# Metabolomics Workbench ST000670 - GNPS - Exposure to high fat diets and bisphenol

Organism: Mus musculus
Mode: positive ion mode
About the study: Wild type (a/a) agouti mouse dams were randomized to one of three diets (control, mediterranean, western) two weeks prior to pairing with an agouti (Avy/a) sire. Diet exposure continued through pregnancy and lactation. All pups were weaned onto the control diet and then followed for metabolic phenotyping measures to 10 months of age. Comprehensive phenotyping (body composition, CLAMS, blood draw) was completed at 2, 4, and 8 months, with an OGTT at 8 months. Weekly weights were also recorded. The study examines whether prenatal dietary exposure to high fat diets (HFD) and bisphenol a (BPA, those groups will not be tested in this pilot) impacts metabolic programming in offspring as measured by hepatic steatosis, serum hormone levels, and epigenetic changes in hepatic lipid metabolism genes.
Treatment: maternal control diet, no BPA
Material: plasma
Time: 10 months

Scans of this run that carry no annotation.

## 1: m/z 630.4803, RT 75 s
mz_values: [337.203, 459.281, 473.201, 499.214, 502.251, 531.253, 547.226, 558.288, 569.342, 590.322, 606.291, 618.181, 618.307, 630.473]
intensity_values: [10.5, 20.1, 8.7, 9.2, 7.3, 20.3, 10.9, 17.3, 21.2, 39.4, 29.9, 31.3, 100.0, 62.4]

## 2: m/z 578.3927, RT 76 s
mz_values: [184.073, 337.271, 451.162, 483.247, 502.326, 520.338, 542.321, 551.342, 578.393]
intensity_values: [19.2, 2.8, 2.3, 13.0, 4.7, 100.0, 24.7, 3.4, 11.6]

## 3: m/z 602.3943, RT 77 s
mz_values: [184.072, 520.338, 523.221, 526.329, 544.339, 582.293, 602.391]
intensity_values: [15.2, 7.5, 6.3, 4.6, 100.0, 28.2, 10.0]

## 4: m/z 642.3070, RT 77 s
mz_values: [104.107, 184.073, 343.193, 520.342, 523.217, 526.256, 526.327, 544.338, 582.287, 602.328, 602.389, 642.307]
intensity_values: [2.1, 13.5, 5.4, 3.7, 4.0, 5.4, 7.7, 100.0, 27.6, 2.4, 8.9, 87.6]

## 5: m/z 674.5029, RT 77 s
mz_values: [343.196, 361.200, 463.191, 497.196, 503.306, 523.211, 526.259, 526.331, 544.339, 582.287, 602.391, 614.180, 642.307, 674.503]
intensity_values: [13.3, 3.8, 5.4, 3.8, 4.3, 4.2, 10.5, 4.4, 45.9, 37.1, 4.0, 10.3, 100.0, 29.3]

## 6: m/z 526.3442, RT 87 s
mz_values: [104.106, 125.000, 179.027, 184.073, 337.272, 343.280, 385.273, 423.250, 467.274, 478.328, 483.240, 496.339, 508.282, 526.347]
intensity_values: [2.7, 3.1, 1.8, 53.9, 3.1, 1.5, 8.7, 3.5, 35.4, 3.3, 1.5, 33.8, 4.9, 100.0]

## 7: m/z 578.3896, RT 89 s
mz_values: [184.072, 313.273, 459.249, 502.328, 518.321, 520.339, 528.344, 546.354, 561.277, 578.391]
intensity_values: [22.3, 2.0, 5.6, 5.5, 23.5, 100.0, 3.4, 39.3, 2.5, 12.3]

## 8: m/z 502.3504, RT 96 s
mz_values: [125.000, 184.073, 185.076, 258.111, 313.274, 314.277, 420.259, 443.276, 479.330, 497.342, 502.346]
intensity_values: [9.2, 100.0, 30.4, 2.2, 3.8, 7.0, 3.4, 9.7, 30.2, 73.5, 29.5]

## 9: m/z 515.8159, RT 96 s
mz_values: [104.107, 184.073, 185.075, 240.100, 313.272, 314.279, 399.244, 443.276, 478.261, 478.330, 479.332, 485.344, 497.343, 502.347]
intensity_values: [21.9, 23.8, 9.4, 6.1, 13.3, 8.7, 11.5, 46.2, 6.4, 18.2, 48.7, 5.8, 84.7, 100.0]

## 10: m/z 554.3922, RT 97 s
mz_values: [104.108, 184.073, 475.220, 478.329, 496.340, 522.356, 534.294, 534.346, 554.392]
intensity_values: [2.2, 13.1, 3.4, 5.2, 100.0, 4.3, 16.1, 2.6, 10.0]

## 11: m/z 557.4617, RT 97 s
mz_values: [89.061, 133.086, 134.090, 177.112, 221.139, 327.202, 328.202, 371.227, 372.230, 496.345, 498.341, 499.349, 539.415, 540.418]
intensity_values: [9.4, 27.0, 4.9, 15.8, 3.4, 5.4, 3.4, 100.0, 61.0, 4.0, 6.2, 3.9, 8.9, 15.4]

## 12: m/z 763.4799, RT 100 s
mz_values: [104.107, 184.072, 313.272, 478.327, 479.329, 496.339, 497.344, 515.314, 515.817, 517.311, 517.371, 533.345, 616.189, 763.480]
intensity_values: [15.8, 3.5, 2.8, 11.5, 4.9, 8.2, 2.7, 4.7, 4.5, 5.3, 12.7, 72.9, 3.0, 100.0]
